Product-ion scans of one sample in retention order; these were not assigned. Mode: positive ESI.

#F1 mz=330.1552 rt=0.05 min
313.2257 12
312.2529 30
311.1854 12
298.1095 9
294.0148 17
272.1486 16
270.1848 10
260.3109 6
258.1615 18
256.2057 11
248.3077 7
237.3015 13
186.1273 100
145.1594 34

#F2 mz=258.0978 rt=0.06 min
241.1450 79
239.9609 100
223.1357 11
216.8839 8
216.1934 23
214.0872 11
201.2046 11
199.9577 8
199.0706 43
187.0894 9
183.1617 17
159.9707 9
133.0418 19
105.9892 8

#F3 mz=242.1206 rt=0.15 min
238.1783 10
225.2764 17
224.0714 94
212.8539 10
212.0061 20
201.0078 27
200.0804 79
197.1095 9
185.9133 21
183.0659 41
182.1365 100
156.9073 48
148.1751 8
81.0523 57

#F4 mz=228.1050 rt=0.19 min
211.2312 65
210.2016 100
209.2490 8
191.9968 14
185.1479 15
183.0173 8
182.0203 26
168.1004 24
166.1612 18
165.0143 15
153.0260 9
142.0678 13
137.0357 5
100.1275 14

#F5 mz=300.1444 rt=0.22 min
283.2057 100
282.2796 71
264.0481 8
243.0279 14
242.1100 15
241.0667 22
225.1779 13
215.1148 12
169.0573 5
168.1417 7
137.1044 8
119.0169 7
114.9193 6
109.1384 12

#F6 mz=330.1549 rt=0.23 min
313.2511 24
312.2028 29
295.1748 6
294.0458 6
273.0392 16
272.2119 12
270.1487 23
258.1649 43
256.1042 8
245.0344 7
237.2929 12
207.2218 16
186.0459 100
145.1526 21

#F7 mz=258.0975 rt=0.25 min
241.1416 100
240.1244 88
230.1932 11
218.0700 17
216.9399 35
213.8380 10
200.0892 12
199.0688 42
194.9713 13
186.0530 79
180.1642 11
113.1080 13
95.1327 14
81.0280 13

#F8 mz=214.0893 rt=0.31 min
197.1717 100
172.8751 41
169.9366 29
167.0698 10
166.0493 20
158.1494 37
157.1006 84
155.1732 9
129.0993 22
115.0780 20
97.0833 12

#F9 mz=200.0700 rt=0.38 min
183.1566 23
182.0916 100
181.1953 9
158.9960 26
158.0297 6
142.1093 3
140.1067 4
106.9685 6
84.1162 4

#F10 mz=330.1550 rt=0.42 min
313.2324 26
312.2155 25
295.0720 5
294.1157 7
271.9562 15
268.2617 6
258.0879 21
256.2677 14
255.2557 7
244.1113 5
238.2745 8
230.2144 7
207.0939 17
186.0297 100

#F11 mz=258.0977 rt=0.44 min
241.1621 100
240.1172 48
239.1784 16
225.2515 10
223.1223 26
220.0381 8
215.0453 8
214.1868 10
201.1774 15
199.9204 21
197.7632 22
186.1122 15
173.0788 14
159.0229 7

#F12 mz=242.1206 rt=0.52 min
224.1454 99
214.2047 5
212.8525 10
207.1048 7
201.0165 6
200.2553 24
197.8471 10
196.1857 8
183.1638 6
182.0667 100
165.1108 9
154.0646 10
123.1476 12
106.1145 7

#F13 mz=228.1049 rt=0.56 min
211.1335 100
210.1755 64
208.2092 7
198.1283 8
193.9848 10
193.1644 94
192.1955 12
189.9977 25
186.1968 4
182.1356 9
175.1308 13
170.1532 5
168.0101 10
142.1097 7

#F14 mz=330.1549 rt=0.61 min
313.0842 28
312.2827 24
294.1133 7
273.2090 15
271.9950 11
271.0020 11
270.2169 18
258.0913 16
256.2459 10
255.2224 13
245.0055 10
207.1643 13
186.1141 100
145.0649 28

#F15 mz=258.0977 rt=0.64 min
241.1582 100
240.0460 57
239.2910 13
230.2086 6
223.1489 16
220.0259 13
217.0446 7
216.1596 16
214.8514 15
199.9651 31
197.9597 23
197.0502 8
195.1024 7
186.0259 15

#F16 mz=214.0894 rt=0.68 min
197.2151 25
196.2046 100
178.2069 23
171.9800 40
157.9572 42
157.0316 23
156.0518 18
155.1568 29
153.1766 21
142.1255 51
137.9687 22
113.9878 17
111.1416 18
85.1202 36

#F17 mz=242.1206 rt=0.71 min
225.1598 73
206.2188 42
201.0402 22
200.2483 41
199.1744 10
196.0530 7
184.2045 15
183.2052 100
182.0120 53
157.0032 15
141.0857 5

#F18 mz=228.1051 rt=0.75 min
220.1695 12
211.1365 100
210.1422 43
200.1771 15
193.1708 21
192.1487 22
188.0225 6
168.1122 9
165.0883 9
158.1191 5
155.0313 8
153.8324 5
152.8962 5
96.1316 4

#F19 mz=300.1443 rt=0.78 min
283.2362 100
282.1955 74
272.1711 12
270.1895 11
264.0231 14
257.9832 33
242.1191 31
241.0214 29
240.1529 12
229.0327 12
204.1382 12
168.1137 23
167.2155 13
111.1451 14

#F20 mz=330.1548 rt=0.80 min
313.1012 14
312.1868 24
311.1842 11
293.9091 10
288.9852 5
272.0848 8
270.0877 12
258.0735 17
256.2561 12
238.2300 7
211.0749 5
207.1032 7
186.0004 100
145.1709 25

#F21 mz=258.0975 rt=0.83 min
241.1599 100
240.1362 67
237.9984 9
229.9630 15
219.9550 9
216.9662 20
215.1262 9
200.0306 18
199.2145 20
198.1985 62
186.0396 43
183.1536 13
169.1501 16
141.9436 13

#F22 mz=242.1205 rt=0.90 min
225.0526 85
224.2017 49
213.9841 10
207.0891 6
201.1486 9
200.1221 10
198.1004 53
196.1069 13
194.0139 22
184.2267 23
183.1046 22
182.0509 100
168.9975 5
106.1014 9

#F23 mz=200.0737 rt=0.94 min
182.1286 100
177.1919 13
158.9465 30
157.9984 16
141.0561 9
140.0461 15

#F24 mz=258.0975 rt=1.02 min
241.9698 25
241.1118 100
239.9910 73
229.8884 29
217.0407 92
215.2049 17
212.2268 17
210.0906 13
199.8433 67
198.0631 16
190.1931 17
187.1651 23
186.1227 18
155.0176 11

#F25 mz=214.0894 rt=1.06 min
197.2183 50
196.2169 100
195.1699 32
186.1940 30
179.0934 6
178.0030 10
158.0817 29
156.1671 22
155.1703 11
154.1070 12
136.0363 25
135.1040 50
127.0995 9
81.1049 14

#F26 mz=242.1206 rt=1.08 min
225.1641 45
224.1511 100
212.8849 17
210.9125 15
210.1769 14
201.0087 22
199.9939 39
183.0347 69
182.1162 90
169.1817 19
156.8981 45
156.1404 11
153.0870 13
80.9515 16

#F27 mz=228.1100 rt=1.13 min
211.1407 100
210.1334 59
200.2328 21
193.2028 52
187.9986 9
184.1706 7
175.2281 27
170.1490 18
169.0869 21
146.0213 8
143.0616 7
135.0927 7
130.1420 11
95.1009 12

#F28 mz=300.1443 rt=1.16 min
283.1671 72
282.1107 100
281.1223 8
270.2194 12
265.0344 9
245.2568 12
242.1632 25
241.1421 10
240.2866 38
231.8109 10
225.2691 13
216.0534 10
211.0978 10
168.0306 19

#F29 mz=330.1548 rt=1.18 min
313.0796 20
312.1421 37
302.1270 7
295.1830 7
294.0352 14
289.0922 8
272.1243 12
270.8480 12
258.1463 22
255.0911 8
254.0255 7
207.1703 10
186.0929 100
145.1913 24

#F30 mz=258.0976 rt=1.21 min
241.1580 51
240.2511 100
223.0430 9
216.0712 8
212.1805 9
202.2602 15
199.9651 9
198.9226 19
198.0213 28
185.8417 13
183.1219 22
141.1799 8
105.9332 9
104.0847 8

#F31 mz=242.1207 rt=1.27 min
224.1786 97
214.1351 11
207.2578 13
200.2355 9
199.2241 24
198.1821 27
184.0825 19
182.1069 100
168.2086 10
139.1480 6
125.0642 3
82.9888 5
80.9837 30

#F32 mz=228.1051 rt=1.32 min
211.2214 100
193.1102 48
185.2173 14
182.9055 5
175.1675 7
170.0939 25
167.9471 24
164.8257 6
158.0686 4
154.9986 6
137.0268 11
127.1562 7
59.0004 6

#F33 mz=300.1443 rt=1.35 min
283.2039 100
282.1717 60
264.1194 15
253.9582 7
242.9742 10
242.1789 12
241.2466 29
226.2695 19
225.0731 14
214.8488 8
210.8421 5
183.1291 6
168.2012 5
164.9460 9

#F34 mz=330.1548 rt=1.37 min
313.2362 35
312.0914 51
311.1177 18
293.9577 25
272.0456 14
270.8578 18
270.1832 16
258.1568 27
245.1279 19
238.1718 11
237.1781 13
207.0390 21
186.0999 100
145.0472 41

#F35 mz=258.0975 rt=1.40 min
241.1621 61
240.1070 100
218.2601 19
217.0013 56
215.0261 14
214.0779 25
199.0694 21
198.0747 46
186.0674 29
172.9028 24
157.1620 17
156.1454 13
106.0915 34
57.9547 21

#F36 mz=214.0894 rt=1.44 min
197.2502 85
196.1280 100
195.0745 39
190.9012 19
189.9456 30
186.1278 12
172.9724 84
158.0995 98
153.1299 25
142.0737 19
141.1519 17
138.0872 16
123.0603 23
113.0236 14

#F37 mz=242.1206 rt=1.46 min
225.1026 38
224.1598 100
206.2036 22
199.1450 24
196.1286 29
193.9976 12
183.2370 21
170.1286 11
169.1558 9
165.1610 24
157.0781 11
155.9985 16
112.1186 11
81.0818 39

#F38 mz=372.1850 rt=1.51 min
372.1797 100
364.3711 4
356.0378 10
355.0576 17
353.9316 12
337.2600 6
327.1282 7
313.8855 5
312.0008 4
286.8841 6
259.0088 5
187.0949 7
186.1074 14
159.2009 5

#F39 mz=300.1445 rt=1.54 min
283.9478 7
283.1566 100
282.0799 47
265.9061 8
265.1526 7
264.1359 6
258.9999 11
258.1776 10
254.1716 9
242.1278 14
241.0939 24
240.1544 6
199.2251 15
168.0525 15

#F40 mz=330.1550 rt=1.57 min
313.1229 17
312.2945 44
311.3096 27
295.1570 15
293.9325 20
272.9862 11
272.1177 15
270.9243 13
270.1367 29
257.9982 25
256.1699 15
207.2036 14
186.1078 100
145.1709 32

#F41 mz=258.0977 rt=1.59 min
241.0817 70
240.0923 100
226.2858 23
223.1562 18
219.9613 12
216.0290 15
215.1200 11
212.9250 24
200.0815 45
199.0547 58
198.0971 42
186.1037 33
183.2246 24
80.9584 31

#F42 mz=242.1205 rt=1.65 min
225.1750 38
224.1219 98
211.9919 29
207.0710 17
200.8822 22
200.2259 42
196.1475 40
184.1214 10
183.1595 43
182.0293 100
165.1753 28
153.0037 10
121.1649 7
70.9454 18

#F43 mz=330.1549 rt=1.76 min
313.1828 25
312.1610 35
311.2481 19
283.3003 7
272.0259 13
270.8619 19
269.9918 16
258.1632 23
256.2717 14
237.2166 11
207.0825 12
186.0390 100
145.0559 32
73.0668 10

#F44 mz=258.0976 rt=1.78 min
241.1744 99
240.0731 100
223.1951 15
221.9106 33
220.0321 40
216.9227 48
216.1372 30
199.9653 66
199.1024 23
197.9286 22
194.1652 20
183.2127 21
176.1633 16
111.9985 18

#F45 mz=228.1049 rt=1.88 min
211.1855 100
210.1232 36
201.0906 4
193.2425 53
182.1581 6
172.0723 7
170.2202 24
168.0425 21
164.9012 6
151.1276 3
99.1277 6
82.9895 3

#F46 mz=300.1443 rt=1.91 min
283.1155 100
282.1932 55
281.1796 7
268.1652 8
264.1432 26
258.8874 19
257.9911 9
242.1707 12
241.0604 19
240.1568 23
239.1240 11
238.1617 10
225.1862 7
168.1448 19

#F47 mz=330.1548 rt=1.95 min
313.0885 27
312.1854 47
311.3064 18
293.8650 18
272.1372 15
270.9256 11
269.7863 22
268.1825 8
258.0899 10
253.1463 11
238.2632 21
207.1844 15
186.1365 100
145.0714 26

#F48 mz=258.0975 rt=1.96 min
241.2661 100
240.0418 35
237.9112 12
222.0421 14
216.9163 37
205.0823 17
201.1773 17
200.0379 63
198.8743 31
197.9662 23
185.9630 11
151.0996 12
111.0953 11
83.0507 18

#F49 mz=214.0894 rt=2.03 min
197.2056 25
186.1135 27
184.8714 25
182.0235 15
179.1924 44
176.1964 35
173.1132 29
170.1599 47
158.1237 100
138.1398 23
125.1465 23
123.1496 25
88.0945 19
81.0674 32

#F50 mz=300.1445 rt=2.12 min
283.2124 100
282.2027 57
265.2777 9
264.1900 5
261.9050 5
259.2630 12
256.2377 7
255.1840 6
241.9449 12
240.8137 11
202.1115 5
196.1864 4
168.1767 12
106.0980 9

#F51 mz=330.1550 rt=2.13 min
330.1509 100
313.2039 9
312.2792 11
311.1068 7
293.9528 6
288.8384 2
272.0885 3
270.9228 4
270.1100 6
256.2332 5
255.2249 4
207.2293 3
186.0768 29
145.1282 3

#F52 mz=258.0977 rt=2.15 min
241.1526 53
240.1560 100
229.0630 4
222.0775 11
220.1429 5
217.0382 6
200.1185 5
198.1726 8
189.2292 6
183.2248 7
179.1125 5
134.1775 12
125.1672 4
100.1088 3

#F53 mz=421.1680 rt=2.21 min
421.1698 100
412.8111 10
412.0934 14
404.2324 11
403.0978 56
389.1414 11
384.9942 5
383.9258 5
377.2917 5
363.0828 7
360.9837 12
341.1709 6
323.0336 9
300.9857 7

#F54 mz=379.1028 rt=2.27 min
375.7066 26
354.7162 21
321.0486 100
307.0329 41
195.0421 89
181.9712 21
178.1166 20
136.8984 18
106.1089 22

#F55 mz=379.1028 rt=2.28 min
370.7346 8
361.3017 20
360.2335 9
343.2073 4
321.0284 100
307.0537 10

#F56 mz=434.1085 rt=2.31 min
417.2564 14
416.2905 15
321.0213 100
114.0613 62

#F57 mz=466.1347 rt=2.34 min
353.0763 7
227.0681 55
197.0575 9
127.0154 17
114.0661 100

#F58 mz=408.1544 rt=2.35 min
347.8936 25
321.0511 100
265.0828 77
233.8528 30
195.0425 65
192.8501 31
172.0737 32
158.1499 26
146.8612 29
127.0628 27
107.0321 25
98.0605 27

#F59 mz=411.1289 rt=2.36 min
368.2280 48
353.0773 13
328.3598 4
311.3760 4
302.6882 5
254.1357 4
227.0679 100
197.0568 11
179.0455 6
133.0858 7
127.0153 32
114.0668 4
109.0878 4
101.9177 4

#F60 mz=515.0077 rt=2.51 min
268.9986 49
186.9955 100
104.9921 33

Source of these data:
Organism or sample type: Homo sapiens
MS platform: LTQ Velos ETD
Clinical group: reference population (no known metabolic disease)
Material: cerebrospinal fluid
Method: lipidomics LC-MS/MS positive mode
Dataset: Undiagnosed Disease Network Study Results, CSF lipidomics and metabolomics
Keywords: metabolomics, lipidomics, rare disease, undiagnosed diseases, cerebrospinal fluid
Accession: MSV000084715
